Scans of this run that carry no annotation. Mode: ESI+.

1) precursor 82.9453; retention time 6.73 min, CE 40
53.0029 5
55.0548 100
82.9452 19

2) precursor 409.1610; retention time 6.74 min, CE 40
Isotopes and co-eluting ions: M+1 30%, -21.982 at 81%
303.0547 2
409.1617 100

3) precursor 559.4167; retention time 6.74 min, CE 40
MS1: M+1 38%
104.1064 9
163.0723 18
177.0877 100
179.1035 71
193.1192 84
209.1496 9
309.2026 63
325.2343 9
441.3175 57
442.3196 9

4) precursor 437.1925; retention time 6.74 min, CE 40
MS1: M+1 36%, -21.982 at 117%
84.0802 1
112.8950 1
266.2861 3
284.2908 2
303.1198 1
420.2828 1
437.1916 100

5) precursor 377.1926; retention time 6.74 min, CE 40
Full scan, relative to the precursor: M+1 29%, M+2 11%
57.0701 1
102.1278 2
293.1938 1
302.1861 2
303.0650 2
359.2872 2
377.1909 100

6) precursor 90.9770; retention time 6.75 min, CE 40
53.5816 11
65.0390 100

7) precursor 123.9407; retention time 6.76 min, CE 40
67.0549 27
79.0542 30
81.0705 100
106.0728 31

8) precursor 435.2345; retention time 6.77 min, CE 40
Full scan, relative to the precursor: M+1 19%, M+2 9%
73.0093 1
86.0962 1
112.8947 2
114.8924 1
124.9990 1
209.1336 2
272.0927 1
435.2306 100

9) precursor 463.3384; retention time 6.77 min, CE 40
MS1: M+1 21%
61.9916 2
88.1122 9
112.8959 12
114.8929 4
120.8993 2
198.8168 2
274.7879 2
292.3045 3
351.2135 4
463.3360 100

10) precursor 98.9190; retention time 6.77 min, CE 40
58.0291 29
58.0655 37
70.0661 22
81.0700 60
98.9191 100

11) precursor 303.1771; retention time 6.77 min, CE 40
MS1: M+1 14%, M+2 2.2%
58.0659 1
91.0543 2
212.2364 1
303.1769 100

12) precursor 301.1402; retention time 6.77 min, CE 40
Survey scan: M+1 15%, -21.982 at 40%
70.0650 2
88.0750 4
96.9211 2
98.9181 6
212.8382 4
224.7923 2
282.2775 3
301.1411 100

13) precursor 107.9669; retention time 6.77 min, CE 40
55.0546 10
67.0547 100
81.0706 27
93.0573 10

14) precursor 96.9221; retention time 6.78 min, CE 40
55.0185 19
55.0549 54
67.0548 17
69.0706 33
79.0547 40
96.9220 100

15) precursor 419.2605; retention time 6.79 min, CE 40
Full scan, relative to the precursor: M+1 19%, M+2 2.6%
418.9956 1
419.0509 1
419.2608 100

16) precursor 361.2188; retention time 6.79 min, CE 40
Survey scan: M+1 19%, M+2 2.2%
361.2185 100
361.3885 1
361.4305 1

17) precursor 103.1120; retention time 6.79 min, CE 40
58.0654 4
60.0813 96
61.0845 100

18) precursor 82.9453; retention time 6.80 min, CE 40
53.0029 6
53.0394 5
55.0548 100
82.9453 20

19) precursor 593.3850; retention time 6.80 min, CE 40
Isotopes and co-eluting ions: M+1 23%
60.8866 3
65.9281 4
65.9351 4
112.8958 7
197.7913 3
282.2745 4
310.3128 6
535.3411 5
593.3856 100

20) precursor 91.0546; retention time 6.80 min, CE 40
50.2084 2
53.2235 2
65.0390 19
74.9844 2
88.8354 2
91.0545 100

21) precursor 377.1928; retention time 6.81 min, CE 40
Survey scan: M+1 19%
57.0701 1
68.0005 1
72.0859 1
212.1310 3
303.0589 4
359.2850 1
377.1913 100

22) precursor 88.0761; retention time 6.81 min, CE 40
53.0027 3
55.0548 5
70.0655 13
72.0448 21
88.0762 100

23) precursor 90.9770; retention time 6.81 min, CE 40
65.0389 100
73.0478 13

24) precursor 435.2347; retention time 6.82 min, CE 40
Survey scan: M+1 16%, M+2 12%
55.9702 1
80.9490 1
86.0962 1
112.8958 2
114.0911 1
114.8924 1
124.9995 1
215.1750 1
303.0688 1
435.2313 100

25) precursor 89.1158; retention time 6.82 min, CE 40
72.0448 79
72.0813 9
73.0477 4
89.1160 100

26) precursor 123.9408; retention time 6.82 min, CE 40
61.6339 54
81.0701 100
90.1936 53

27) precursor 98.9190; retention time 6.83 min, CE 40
57.0706 42
58.0661 35
61.9924 24
98.9197 100

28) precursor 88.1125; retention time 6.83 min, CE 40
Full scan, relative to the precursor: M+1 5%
53.0027 1
55.0548 1
70.0656 3
72.0448 4
88.1123 100

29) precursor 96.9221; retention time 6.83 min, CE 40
55.0187 19
55.0549 55
56.9428 14
67.0551 14
69.0452 15
69.0703 29
79.0544 50
96.9218 100

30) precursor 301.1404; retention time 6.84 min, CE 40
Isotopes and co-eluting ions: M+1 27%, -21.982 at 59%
57.0703 2
70.0654 3
88.0757 3
96.9214 4
98.9183 5
106.0855 2
114.8927 2
212.8233 2
212.8664 4
301.1408 100

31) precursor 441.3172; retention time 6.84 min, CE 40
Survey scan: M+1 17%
96.0559 9
177.0882 7
179.1037 53
193.1194 100
194.1222 8
195.1347 6
209.1506 14
251.1602 6
325.2337 16
441.3187 31

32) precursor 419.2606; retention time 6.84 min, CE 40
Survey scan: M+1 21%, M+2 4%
418.9951 1
419.2606 100

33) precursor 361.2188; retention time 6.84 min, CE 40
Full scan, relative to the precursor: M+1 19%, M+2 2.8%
361.2187 100
361.4315 1

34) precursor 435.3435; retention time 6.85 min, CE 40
112.8963 4
114.0906 1
114.8924 2
323.2134 1
337.2356 4
374.0108 1
435.3469 100

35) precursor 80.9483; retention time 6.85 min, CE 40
53.0031 5
53.0392 31
65.0387 5
79.0546 100
80.9482 96

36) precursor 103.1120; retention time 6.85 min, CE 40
58.0660 6
60.0813 100
61.0846 100

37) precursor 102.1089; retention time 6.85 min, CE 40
60.0813 100
74.0967 4

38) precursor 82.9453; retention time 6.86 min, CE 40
53.0028 6
55.0548 100
82.9452 27

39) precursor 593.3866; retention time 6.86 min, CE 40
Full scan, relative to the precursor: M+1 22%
65.9356 3
112.8961 10
114.8933 4
139.9138 3
282.2793 4
312.3268 6
495.3182 3
535.3456 7
586.6992 3
593.3864 100

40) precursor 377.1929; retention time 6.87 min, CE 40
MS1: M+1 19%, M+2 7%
57.0703 2
102.1273 2
209.1252 1
212.8843 2
303.0194 2
359.2888 1
377.1915 100

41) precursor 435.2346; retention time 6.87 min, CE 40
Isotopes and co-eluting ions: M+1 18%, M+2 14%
86.0969 1
112.8955 2
114.8931 2
209.1348 1
210.1397 1
212.9800 2
231.1212 1
303.0264 2
337.2339 2
435.2340 100

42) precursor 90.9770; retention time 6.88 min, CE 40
57.0198 11
65.0390 100

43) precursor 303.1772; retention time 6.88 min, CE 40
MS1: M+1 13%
58.0656 1
91.0546 2
212.2358 1
303.1772 100

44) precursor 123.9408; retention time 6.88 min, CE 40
79.0548 78
81.0701 100
106.0738 60

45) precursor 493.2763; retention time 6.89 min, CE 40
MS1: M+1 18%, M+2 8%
60.0818 2
80.9483 4
102.1272 4
104.1061 3
112.8953 4
114.8912 3
184.0726 7
303.0953 3
322.3402 2
493.2769 100

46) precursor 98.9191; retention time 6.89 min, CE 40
58.0653 31
81.0703 24
98.9192 100

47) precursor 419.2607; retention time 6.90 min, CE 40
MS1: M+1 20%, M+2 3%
418.9960 1
419.2607 100

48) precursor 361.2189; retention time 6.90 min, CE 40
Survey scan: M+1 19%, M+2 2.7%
361.2185 100
361.3882 1
361.4306 1

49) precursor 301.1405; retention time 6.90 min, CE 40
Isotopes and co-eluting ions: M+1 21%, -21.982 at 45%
57.0702 2
70.0650 5
88.0750 4
96.9216 4
98.9180 6
106.0861 2
114.8921 2
282.2784 3
284.2928 3
301.1414 100

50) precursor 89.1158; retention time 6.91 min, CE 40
72.0448 68
72.0812 7
89.1159 100

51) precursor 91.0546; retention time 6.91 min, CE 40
65.0391 18
91.0545 100

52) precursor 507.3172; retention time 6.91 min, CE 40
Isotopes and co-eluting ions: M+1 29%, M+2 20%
80.9481 100
449.3580 48
450.3620 11

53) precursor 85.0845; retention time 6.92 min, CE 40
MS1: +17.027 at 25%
57.0078 53
57.0707 61
58.0656 61
67.0548 100
68.0250 52
69.0700 93

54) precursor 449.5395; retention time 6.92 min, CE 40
50.0372 39
337.2343 100

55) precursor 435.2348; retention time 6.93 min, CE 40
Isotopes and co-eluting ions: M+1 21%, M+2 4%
112.8956 1
209.1351 3
210.1386 3
212.7870 1
302.1685 1
303.0621 2
322.2650 1
435.2326 100

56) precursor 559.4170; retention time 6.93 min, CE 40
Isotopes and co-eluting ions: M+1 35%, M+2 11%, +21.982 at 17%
96.0565 10
163.0732 16
177.0879 100
179.1040 67
193.1195 70
209.1518 8
303.0532 9
309.2028 60
441.3191 54
442.3246 9

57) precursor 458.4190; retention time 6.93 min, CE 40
57.0705 35
89.0593 33
127.1123 83
139.1127 42
203.1268 97
303.0508 100
357.0649 39

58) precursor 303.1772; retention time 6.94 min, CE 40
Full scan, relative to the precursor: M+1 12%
58.0657 2
91.0544 5
212.2361 2
303.1770 100

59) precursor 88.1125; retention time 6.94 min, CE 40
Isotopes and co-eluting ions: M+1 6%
55.0547 1
60.0451 1
70.0657 2
72.0448 4
88.1124 100

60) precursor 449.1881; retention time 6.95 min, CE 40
337.2342 100

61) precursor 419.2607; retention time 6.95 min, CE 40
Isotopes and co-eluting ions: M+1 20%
418.9936 1
419.0505 1
419.2605 100

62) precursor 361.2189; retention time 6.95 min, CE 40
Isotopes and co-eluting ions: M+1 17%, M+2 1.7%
361.0037 1
361.2186 100
361.3876 1
361.4290 1

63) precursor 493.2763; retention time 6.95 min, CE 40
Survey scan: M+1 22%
80.9484 1
86.0966 2
104.1078 1
124.9988 1
184.0732 7
212.8346 2
212.8792 2
303.0771 3
451.3646 2
493.2767 100

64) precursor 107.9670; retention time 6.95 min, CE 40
67.0547 100
79.0543 12
81.0700 34
93.0568 10

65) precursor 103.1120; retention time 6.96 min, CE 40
58.0659 5
60.0813 96
61.0846 100

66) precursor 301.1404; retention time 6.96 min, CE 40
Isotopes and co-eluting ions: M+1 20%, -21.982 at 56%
57.0704 3
70.0652 6
88.0757 6
106.0850 3
168.0245 2
212.2675 6
242.0990 2
282.2723 4
284.2932 4
301.1412 100

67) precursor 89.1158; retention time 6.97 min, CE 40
72.0448 70
72.0811 9
89.1160 100

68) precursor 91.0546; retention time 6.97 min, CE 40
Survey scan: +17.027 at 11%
51.6351 1
56.8997 1
57.8117 1
65.0391 19
79.7302 1
80.1490 1
91.0545 100

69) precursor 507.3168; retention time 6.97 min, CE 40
80.9482 100
212.9172 4
303.0922 4
449.3598 51
450.3657 10

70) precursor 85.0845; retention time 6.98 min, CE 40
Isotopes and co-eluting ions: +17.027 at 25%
55.0715 76
58.0657 100
69.0697 88
76.0728 68

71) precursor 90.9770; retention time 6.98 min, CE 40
60.1357 7
65.0392 100

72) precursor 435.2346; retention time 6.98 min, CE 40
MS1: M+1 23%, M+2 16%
96.1347 1
108.9921 1
209.1351 2
210.1378 1
212.2500 2
303.0764 2
435.2323 100

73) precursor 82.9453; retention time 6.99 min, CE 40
53.0028 4
53.0394 5
55.0548 100
56.0500 4
82.9453 19

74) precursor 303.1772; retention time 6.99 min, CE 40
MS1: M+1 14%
58.0657 2
88.0757 1
91.0545 5
212.2365 2
303.1770 100

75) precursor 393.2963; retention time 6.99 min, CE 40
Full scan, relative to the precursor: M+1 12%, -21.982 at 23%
134.0963 64
322.2522 8
323.2608 5
376.2566 3
393.2987 100

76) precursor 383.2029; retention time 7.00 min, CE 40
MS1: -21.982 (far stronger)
57.0710 2
88.1131 2
96.0557 4
193.1191 30
194.1190 2
195.1358 5
209.1528 10
267.1922 13
327.1372 4
383.1988 100

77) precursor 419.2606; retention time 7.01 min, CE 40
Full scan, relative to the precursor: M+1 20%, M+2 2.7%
418.9937 1
419.0504 1
419.2605 100

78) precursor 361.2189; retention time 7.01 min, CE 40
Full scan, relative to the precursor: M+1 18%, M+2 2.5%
361.0036 1
361.2186 100
361.3869 1
361.4292 1

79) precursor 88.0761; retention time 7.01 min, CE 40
53.0028 3
55.0549 7
70.0657 11
72.0450 20
88.0763 100

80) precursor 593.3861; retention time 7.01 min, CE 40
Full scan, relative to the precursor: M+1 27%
65.9283 4
112.8955 2
213.2100 4
303.0876 4
313.8602 2
518.7008 2
535.3473 8
593.3865 100

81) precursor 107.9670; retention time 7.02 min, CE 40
55.0551 9
65.0394 10
67.0547 100
81.0706 24
93.0569 11

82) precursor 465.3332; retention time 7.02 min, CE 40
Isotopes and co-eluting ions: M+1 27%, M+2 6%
112.8960 3
213.0983 5
303.0833 4
371.2892 2
465.3374 100

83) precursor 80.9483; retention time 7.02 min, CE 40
53.0391 26
65.0393 4
66.0468 4
79.0546 100
80.9482 68

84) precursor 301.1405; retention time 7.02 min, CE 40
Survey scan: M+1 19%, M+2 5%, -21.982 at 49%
57.0701 2
70.0653 4
88.0756 4
96.9222 2
282.2773 4
284.2903 2
301.1409 100

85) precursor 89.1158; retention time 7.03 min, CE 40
72.0447 76
72.0811 10
89.1158 100

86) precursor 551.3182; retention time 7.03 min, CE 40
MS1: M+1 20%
57.0703 62
99.9910 60
112.8963 65
214.8589 100
295.2502 68
303.0181 79
303.0796 98

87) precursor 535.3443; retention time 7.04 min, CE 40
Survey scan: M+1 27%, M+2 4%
73.0474 1
149.0445 1
212.7570 2
281.0521 1
299.0594 2
303.0191 1
303.1061 1
450.3609 1
477.2977 2
535.3439 100

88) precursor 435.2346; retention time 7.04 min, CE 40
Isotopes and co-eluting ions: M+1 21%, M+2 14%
112.8947 1
114.8929 1
143.1181 1
209.1366 1
210.1383 1
294.1331 1
435.2324 100

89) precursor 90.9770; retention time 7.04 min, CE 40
65.0392 100
84.0987 8

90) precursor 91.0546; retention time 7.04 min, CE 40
65.0391 22
67.8855 2
68.9746 2
80.1087 2
91.0546 100

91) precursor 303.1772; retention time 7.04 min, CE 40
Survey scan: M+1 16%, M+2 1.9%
58.0658 1
91.0545 2
212.2358 1
303.1771 100

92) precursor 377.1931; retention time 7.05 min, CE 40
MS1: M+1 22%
57.0701 1
102.1273 1
206.0645 1
273.2926 1
303.0062 2
303.0944 3
359.2894 1
377.1915 100

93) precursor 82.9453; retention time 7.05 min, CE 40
53.0028 4
53.0390 5
55.0548 100
82.9453 22

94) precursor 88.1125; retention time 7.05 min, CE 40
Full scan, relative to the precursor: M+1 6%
53.0025 1
55.0548 1
70.0655 2
72.0448 4
88.1124 100

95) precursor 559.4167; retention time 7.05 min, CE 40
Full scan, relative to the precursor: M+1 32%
163.0718 16
177.0881 100
179.1037 71
193.1194 79
209.1499 9
303.0354 8
309.2025 58
325.2356 8
441.3185 48
442.3196 8

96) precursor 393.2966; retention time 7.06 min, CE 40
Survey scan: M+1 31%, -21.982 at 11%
134.0961 23
192.7692 2
322.2518 2
376.2609 4
393.2981 100

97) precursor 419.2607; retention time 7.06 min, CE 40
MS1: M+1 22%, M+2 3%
418.9946 1
419.2608 100

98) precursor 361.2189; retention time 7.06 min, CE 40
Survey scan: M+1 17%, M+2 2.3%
361.2185 100
361.4305 1

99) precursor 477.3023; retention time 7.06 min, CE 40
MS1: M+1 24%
53.0302 3
53.0366 2
102.1280 1
419.2646 1
477.3008 100

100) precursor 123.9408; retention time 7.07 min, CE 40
79.0542 56
81.0696 100
112.0408 62

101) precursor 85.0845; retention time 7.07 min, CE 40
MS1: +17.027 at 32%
58.0655 100
69.0698 66

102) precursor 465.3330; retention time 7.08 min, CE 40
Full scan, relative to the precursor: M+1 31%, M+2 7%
80.0934 2
112.8965 3
114.8933 2
213.0697 2
213.1095 5
294.3156 2
303.0100 4
303.0898 4
465.3376 100

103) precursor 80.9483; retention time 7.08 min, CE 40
53.0391 28
65.0390 5
79.0546 100
80.9482 92

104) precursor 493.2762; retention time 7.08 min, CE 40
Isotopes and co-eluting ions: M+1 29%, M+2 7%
86.0965 2
102.1285 2
104.1061 2
114.8929 2
124.9993 1
184.0729 5
212.8770 3
303.0384 5
445.3819 2
493.2764 100

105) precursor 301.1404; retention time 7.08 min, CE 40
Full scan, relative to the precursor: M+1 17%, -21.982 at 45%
70.0653 1
88.0753 3
96.9214 2
98.9186 3
102.0911 1
106.0856 2
218.2539 1
282.2762 2
301.1408 100

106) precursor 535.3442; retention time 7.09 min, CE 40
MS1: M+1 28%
73.0473 1
80.9479 1
112.8947 1
149.0443 1
167.0536 1
212.9176 1
299.0595 3
303.0602 2
477.3014 2
535.3439 100

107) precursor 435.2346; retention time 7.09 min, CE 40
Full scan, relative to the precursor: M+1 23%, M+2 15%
112.8950 1
114.8924 1
209.1351 1
210.1380 1
212.7653 2
303.0232 1
303.1033 1
340.2692 1
435.2323 100

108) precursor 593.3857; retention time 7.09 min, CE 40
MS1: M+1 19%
65.9281 4
65.9344 3
112.8957 3
186.0500 2
303.0578 5
535.3478 7
593.3856 100

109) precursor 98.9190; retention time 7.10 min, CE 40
57.0703 32
58.0656 34
81.0706 21
98.9193 100

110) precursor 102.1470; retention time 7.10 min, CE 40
60.0813 100
74.0968 4

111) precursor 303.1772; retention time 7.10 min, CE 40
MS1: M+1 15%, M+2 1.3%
58.0656 1
91.0546 1
212.2366 1
303.1771 100

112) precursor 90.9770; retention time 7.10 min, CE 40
65.0392 100

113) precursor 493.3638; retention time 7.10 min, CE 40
54.9162 23
80.9479 40
104.1067 31
112.8954 55
184.0731 100
303.0453 43

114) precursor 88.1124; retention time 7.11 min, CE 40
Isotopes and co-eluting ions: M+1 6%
53.0028 1
55.0549 1
70.0656 2
72.0448 3
88.1124 100

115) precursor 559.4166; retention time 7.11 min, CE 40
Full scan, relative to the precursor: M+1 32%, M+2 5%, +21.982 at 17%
96.0561 8
163.0730 15
177.0881 100
179.1038 64
193.1191 77
303.0945 10
309.2029 64
367.2430 8
441.3163 50
442.3193 9

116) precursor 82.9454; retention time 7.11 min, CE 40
53.0392 4
55.0548 100
82.9454 29

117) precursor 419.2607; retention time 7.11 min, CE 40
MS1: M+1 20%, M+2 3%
418.9928 1
419.2605 100
419.4668 1

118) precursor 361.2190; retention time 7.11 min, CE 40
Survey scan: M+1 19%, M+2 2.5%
361.2185 100
361.3845 1
361.4291 1

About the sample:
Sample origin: Homo sapiens
Instrument: Thermo Q Exactive HF-X Orbitrap
Strain: SNU-668 Erastin-resistant
Material: gastric cancer cells
Method: positive ion mode
Genotype: non-targeting control shRNA
Sample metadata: chromatography: Reversed phase; ACQUITY UPLC HSS T3 (100 x 2.1 mm, 1.8 µm); treatment: Control
Study: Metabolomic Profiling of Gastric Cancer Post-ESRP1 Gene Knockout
